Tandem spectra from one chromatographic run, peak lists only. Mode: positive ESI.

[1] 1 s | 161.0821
50.954:2 54.035:12 67.030:4 68.050:29 69.045:3 79.030:15 92.050:7 93.045:52 94.041:3 94.053:4 95.061:14 96.045:23 108.056:6 111.056:5 119.061:12 120.056:80 121.064:29 134.071:18 144.021:3 161.082:100

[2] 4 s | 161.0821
54.034:13 63.934:3 68.050:39 69.045:5 79.030:12 92.050:5 93.045:50 95.061:18 96.045:24 108.056:5 111.055:4 119.061:20 120.056:76 121.064:26 134.071:15 161.082:100

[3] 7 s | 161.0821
54.035:9 56.038:5 68.050:39 73.104:5 79.030:9 92.050:9 93.045:58 95.061:22 96.045:24 105.045:5 119.060:12 120.056:100 121.064:32 134.071:23 136.050:5 161.083:95

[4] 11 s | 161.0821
54.034:11 67.030:7 68.050:33 79.030:10 92.050:5 93.045:61 95.061:13 96.045:23 102.959:5 107.060:7 108.056:8 111.056:6 119.061:12 120.056:92 121.063:30 134.071:20 144.056:6 144.160:5 161.082:100

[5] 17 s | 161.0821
54.034:14 61.903:3 67.029:4 68.050:37 69.045:5 79.030:6 92.050:4 93.045:46 95.061:17 96.045:18 111.056:6 119.061:17 120.056:85 121.064:18 134.071:17 136.050:4 161.082:100

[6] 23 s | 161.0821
67.029:6 68.050:37 79.030:11 80.050:5 92.050:7 93.045:76 94.053:4 95.061:23 96.045:26 108.056:9 119.061:24 120.056:89 121.064:35 134.071:26 136.050:5 161.082:100

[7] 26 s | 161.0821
54.034:16 62.034:4 68.050:33 69.045:5 79.030:9 80.050:5 92.050:6 93.045:69 95.061:20 96.045:24 105.107:5 108.056:6 111.056:5 119.060:17 120.056:82 121.063:24 134.072:9 161.082:100

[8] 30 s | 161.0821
54.035:5 68.050:24 71.904:5 79.030:6 81.045:5 92.050:6 93.045:68 95.061:26 96.045:26 107.061:5 119.061:10 120.056:84 121.064:30 127.107:5 134.072:17 161.082:100

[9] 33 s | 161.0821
51.066:4 54.034:4 64.993:6 64.996:15 64.999:5 68.050:33 79.030:7 92.050:6 93.045:49 94.053:5 95.061:7 96.045:24 108.055:5 111.056:7 119.061:23 120.056:76 121.064:25 125.915:4 134.072:17 161.082:100

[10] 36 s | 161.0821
54.034:5 64.060:4 67.030:11 68.050:46 79.030:19 92.050:6 93.045:88 94.040:5 95.061:25 96.045:28 108.057:4 111.056:5 119.060:11 120.056:100 121.064:22 134.071:22 136.051:5 161.082:99

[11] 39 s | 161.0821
54.034:9 61.980:4 67.029:5 68.050:36 79.030:10 92.050:10 93.045:64 95.061:30 96.045:23 111.056:5 119.061:16 120.056:79 121.063:27 123.956:4 134.071:16 161.082:100

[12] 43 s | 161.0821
54.034:17 64.994:23 67.030:7 68.050:36 69.045:6 75.075:4 79.029:8 79.043:5 92.050:7 93.045:68 95.061:25 96.045:30 110.060:4 111.055:6 119.060:19 120.056:95 121.064:34 134.071:23 161.082:100

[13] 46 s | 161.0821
54.034:6 68.050:34 69.045:5 79.030:13 92.050:6 93.045:63 95.061:32 96.045:26 107.060:4 108.056:5 111.056:5 114.847:3 115.839:3 119.061:24 120.056:72 121.064:28 134.071:6 161.082:100

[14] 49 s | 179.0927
56.014:41 68.050:6 69.045:3 95.061:29 96.056:5 97.040:24 97.076:8 105.070:3 109.076:4 110.072:12 111.091:5 112.087:5 119.085:3 120.056:4 121.076:4 121.101:4 134.956:4 136.087:17 137.082:100 137.107:5 138.087:3 138.102:8 150.951:4 151.097:3 161.082:7 161.133:4 162.102:8 179.093:15

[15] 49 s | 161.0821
54.035:6 66.034:4 67.030:6 68.050:21 69.045:4 79.029:18 80.037:6 80.050:2 81.045:4 92.050:6 93.045:39 94.040:3 95.061:10 96.045:11 105.070:5 107.061:5 108.056:4 111.055:4 119.060:11 119.086:4 120.056:67 121.064:52 132.055:3 133.064:4 134.071:22 135.066:5 138.066:4 161.082:100

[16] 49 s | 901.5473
69.070:5 83.086:3 97.101:3 471.219:3 473.192:4 474.201:2 499.212:25 500.222:5 501.237:4 516.213:2 517.223:22 518.228:5 527.208:6 528.211:2 529.223:23 530.226:6 535.234:6 545.218:100 546.221:25 555.202:8 556.204:2 562.219:3 563.228:5 573.213:29 574.216:6 577.243:3 605.239:13 606.241:3

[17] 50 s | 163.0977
54.035:100 55.038:3 68.050:2 72.938:10 80.037:3 81.045:74 82.049:2 82.053:5 84.960:10 90.948:4 95.061:7 97.076:3 98.072:3 107.086:2 112.967:3 113.964:43 120.056:2 121.064:9 121.076:3 122.047:2 122.071:75 123.080:5 131.974:11 135.104:2 136.087:28 140.082:9 146.071:5 163.098:67

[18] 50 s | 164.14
54.035:2 55.935:1 71.930:2 72.938:28 81.045:1 89.940:2 90.948:10 99.948:2 113.964:100 114.966:2 115.943:2 122.071:1 131.974:25 133.953:2 154.990:1 164.143:29

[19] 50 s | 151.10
61.011:100 67.935:6 68.050:5 68.943:11 69.045:4 69.934:16 70.942:10 72.938:16 81.070:4 90.948:10 95.086:4 102.930:9 105.917:7 108.017:4 109.015:16 109.076:4 110.071:12 111.079:29 120.940:39 123.080:4 124.087:5 128.971:21 132.102:6 135.104:4 135.927:19 138.951:18 146.981:29 151.098:31

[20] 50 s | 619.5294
57.034:20 57.071:66 67.055:63 69.070:29 71.086:52 79.055:16 81.070:92 83.086:22 85.102:40 91.055:14 93.070:34 95.086:100 97.102:21 107.086:30 109.102:54 119.086:16 121.101:34 123.117:38 133.101:18 135.117:28 145.101:15 147.117:19 149.133:26 159.117:17 161.133:15 243.211:14 261.221:43 341.304:39

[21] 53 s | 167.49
61.011:21 62.019:7 62.991:16 71.930:10 72.938:10 78.014:28 79.022:56 81.017:4 89.940:7 90.948:16 102.948:3 107.951:3 114.986:7 115.984:7 116.909:18 117.960:5 123.991:8 124.990:8 134.920:100 134.956:9 141.016:3 143.967:4 149.943:3 150.951:16 152.047:4 152.930:34 152.966:3 157.011:19

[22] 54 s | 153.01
61.011:30 62.015:5 63.007:29 70.942:9 71.930:14 72.938:19 79.022:54 90.948:12 93.956:6 101.014:32 109.011:57 110.019:9 111.044:6 111.969:17 114.003:10 118.016:15 122.942:25 123.008:100 125.060:5 129.979:6 130.966:16 132.014:10 134.956:9 137.929:15 140.948:5 141.016:15 148.977:24 150.951:14

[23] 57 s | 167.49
61.011:24 62.019:6 62.991:15 71.930:11 72.938:9 78.014:28 79.022:56 89.940:6 90.948:16 102.948:5 107.951:4 108.016:3 114.986:8 115.984:4 116.909:18 123.992:5 124.990:4 134.920:100 134.956:10 139.000:5 141.016:5 143.967:6 144.988:4 149.943:3 150.951:16 152.930:33 152.966:5 157.011:40

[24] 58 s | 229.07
61.011:91 129.063:3 144.947:4 150.951:100 158.063:4 168.962:46 172.223:3 186.936:5 198.206:4 216.928:5 229.068:8

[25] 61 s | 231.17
55.055:4 69.071:1 72.081:1 83.050:3 85.980:8 96.081:2 97.065:1 101.060:4 114.092:100 115.095:5 131.118:20 132.121:1 213.160:13 214.144:5 231.171:1

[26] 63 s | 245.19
69.070:5 72.081:3 79.022:3 87.045:5 96.081:9 97.065:3 114.055:3 114.091:100 115.095:4 131.118:3 132.102:13 134.920:9 137.943:4 149.943:5 150.951:4 152.930:4 155.954:3 157.011:3 166.995:6 167.954:28 182.117:3 185.006:7 185.964:49 210.112:5 227.175:8 228.159:32 229.163:4 230.907:4

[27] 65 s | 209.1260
64.885:8 69.965:1 79.022:2 79.055:1 81.070:7 134.920:8 137.943:1 145.069:2 152.931:2 155.954:1 163.148:1 167.953:6 185.928:11 185.964:12 186.928:5 203.938:29 209.126:100

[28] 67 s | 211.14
61.011:1 81.070:2 82.065:2 97.065:3 98.060:13 105.070:1 108.044:1 109.065:2 110.060:15 134.920:1 135.117:1 137.060:47 138.063:2 147.044:3 148.112:1 150.951:2 152.107:100 153.110:7 160.867:1 166.122:7 176.107:26 177.111:2 188.924:2 189.974:1 194.117:53 195.121:2 205.928:2

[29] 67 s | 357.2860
64.061:4 69.070:2 96.081:14 113.108:5 114.091:91 115.095:3 131.118:33 209.165:23 210.149:2 210.169:2 226.191:10 227.175:100 228.158:2 228.179:8 244.202:56 245.206:4 322.249:11 339.275:12 340.259:35 341.263:5 357.286:49

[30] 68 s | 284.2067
64.055:27 64.059:50 89.060:100 133.086:35 173.131:5 199.796:5 224.927:61

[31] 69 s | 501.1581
52.909:2 57.000:3 98.963:3 193.047:4 243.082:3 331.098:11 355.099:14 501.158:100

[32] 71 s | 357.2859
61.011:1 69.070:2 96.081:16 113.107:4 114.091:95 115.095:2 131.118:35 151.177:1 209.165:24 217.104:1 226.191:7 227.175:100 228.159:2 228.178:8 244.202:62 245.205:2 268.886:2 322.249:12 339.276:11 340.259:37 341.263:5 357.286:53

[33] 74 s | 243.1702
67.055:1 84.960:2 85.065:38 86.069:1 96.081:2 113.060:28 113.107:1 114.064:1 114.091:100 115.095:5 131.118:15 208.133:4 225.159:1 227.175:1 243.170:2

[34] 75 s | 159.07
55.935:83 57.034:6 70.958:5 71.930:2 72.938:14 73.945:6 78.998:3 88.969:14 89.940:6 90.948:20 97.008:9 105.935:4 106.992:15 107.951:15 108.958:3 113.964:10 114.972:14 117.003:4 117.935:5 117.959:4 125.003:25 125.961:13 128.951:100 129.952:2 131.974:3 135.945:50 146.961:39 153.956:23

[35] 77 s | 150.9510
61.011:100 62.019:3 64.885:3 67.936:3 70.066:3 70.959:3 72.938:18 87.907:3 88.076:5 90.948:10 93.070:3 95.086:3 102.930:7 105.070:4 105.917:6 105.963:3 107.960:4 109.015:5 109.065:3 117.917:3 118.925:3 120.941:38 123.081:3 128.019:3 132.102:13 135.928:19 138.951:17 150.951:32

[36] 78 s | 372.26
80.986:5 89.060:100 98.111:8 114.091:11 133.086:36 139.875:6 223.891:9 225.887:7 294.955:60

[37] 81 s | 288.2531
62.061:14 64.015:6 69.070:8 84.081:2 85.065:4 102.092:100 103.095:3 123.117:3 128.107:3 146.117:3 184.170:4 202.180:23 229.038:1 288.253:40

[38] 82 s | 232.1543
55.055:5 69.070:2 73.065:1 83.049:3 96.081:6 97.065:1 101.060:5 114.091:100 115.076:3 115.095:5 132.102:19 214.144:28 215.148:3

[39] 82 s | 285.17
61.011:3 79.022:4 89.060:3 89.891:2 114.092:6 153.975:2 161.059:13 193.065:3 221.059:14 224.926:11 225.091:32 253.085:61 254.089:10 267.157:15 270.089:3 285.167:100

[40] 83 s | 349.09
60.033:7 64.003:14 64.005:100 79.022:6 96.118:6 116.146:7 150.891:7 185.042:80 187.037:17 244.180:8 297.116:8 298.064:8

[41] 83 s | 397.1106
96.988:3 177.016:6 192.039:100 193.046:25 202.834:4 295.163:4 346.145:4 366.090:6 397.112:30

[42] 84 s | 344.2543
69.070:2 89.060:8 96.081:6 114.091:100 115.095:4 131.118:17 209.165:2 214.144:3 226.190:2 227.175:32 228.159:11 228.179:2 229.162:1 244.202:12 326.244:14 327.225:10 328.231:2

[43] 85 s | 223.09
55.935:9 61.011:10 62.019:100 71.930:15 72.938:6 87.907:2 89.940:4 90.948:10 105.917:5 107.951:2 108.958:1 118.925:7 124.936:1 133.948:4 134.919:3 134.956:3 135.928:1 136.935:3 136.953:1 150.950:6 151.959:7 152.966:3 155.975:8 177.957:5 178.946:7 179.954:2 196.957:5 223.094:35

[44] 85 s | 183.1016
55.055:5 71.050:12 81.070:12 83.049:4 93.070:15 95.050:6 95.086:20 97.065:16 99.044:100 102.948:6 109.101:9 113.964:16 114.948:6 119.086:10 123.080:36 125.060:44 127.075:17 131.974:4 132.959:10 137.096:27 141.091:8 147.080:13 154.947:5 155.106:19 155.974:21 165.091:26 177.956:7 183.102:25

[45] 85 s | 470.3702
69.070:4 96.081:19 113.108:7 114.091:100 115.095:4 131.118:22 208.180:1 209.165:46 210.149:2 210.168:4 226.191:23 227.175:87 228.159:12 228.179:6 244.202:46 245.205:3 322.249:34 323.252:3 339.275:13 340.259:43 341.268:5 357.285:46 358.287:8 435.333:5 452.359:18 453.343:26 454.349:4 470.370:49

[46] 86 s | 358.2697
69.070:3 96.081:8 97.065:1 100.076:2 113.107:2 114.055:2 114.092:100 115.095:4 131.118:7 132.102:7 209.165:8 210.112:2 214.144:3 227.175:37 228.159:46 229.163:4 244.202:2 245.186:23 246.189:1 322.249:3 340.259:7 341.242:11 342.248:1 358.269:15

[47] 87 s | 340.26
69.070:8 79.055:4 96.081:68 97.065:4 97.084:2 113.107:28 114.091:100 115.076:2 115.095:5 131.118:5 134.956:1 150.951:5 181.941:1 208.182:1 209.165:61 210.113:1 210.168:6 224.897:2 226.190:12 226.895:1 227.175:44 227.198:2 228.159:9 228.178:3 259.963:1 322.248:19 323.251:2 340.262:27

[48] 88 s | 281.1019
55.019:15 81.034:100 166.062:7 176.083:13 178.062:14 181.086:15 191.070:33 192.078:20 195.102:15 197.081:7 203.071:6 204.078:37 205.050:11 206.057:18 207.101:9 208.073:11 209.081:11 219.065:17 220.073:30 221.081:69 223.096:9 233.045:9 234.089:24 235.096:22 236.068:7 248.067:11 250.084:10 263.092:31

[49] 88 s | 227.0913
100.112:3 109.065:7 114.092:3 125.060:3 135.044:8 137.060:9 139.075:24 151.075:6 152.047:12 153.054:4 155.070:8 163.039:8 164.047:4 166.062:29 167.004:3 167.070:100 168.074:8 178.062:81 179.066:8 181.086:23 183.065:8 194.057:2 195.065:19 196.073:8 209.081:33 210.084:2 212.068:3 227.091:5

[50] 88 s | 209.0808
121.065:3 123.080:1 134.920:2 136.052:4 149.060:2 151.039:1 151.075:9 153.091:1 163.039:5 166.062:36 167.066:3 178.062:100 179.034:26 179.066:8 180.037:1 181.086:24 182.090:2 185.928:4 185.964:2 193.049:1 194.057:88 195.061:6 203.938:9 209.081:22

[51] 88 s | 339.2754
69.070:1 96.081:9 113.108:2 114.092:25 115.095:1 131.118:2 209.165:4 226.191:2 227.175:12 228.178:1 322.248:1 339.275:100

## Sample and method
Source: Euphorbiaceae
Acquired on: Q-Exactive Plus
Preparation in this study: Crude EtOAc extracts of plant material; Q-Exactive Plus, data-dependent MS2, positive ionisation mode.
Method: Q-Exactive Plus, ddMS2, positive mode
Extract: ethyl acetate
Setting: New Caledonia
Material: plant crude extract
Study: New Caledonian Euphorbiaceae part1
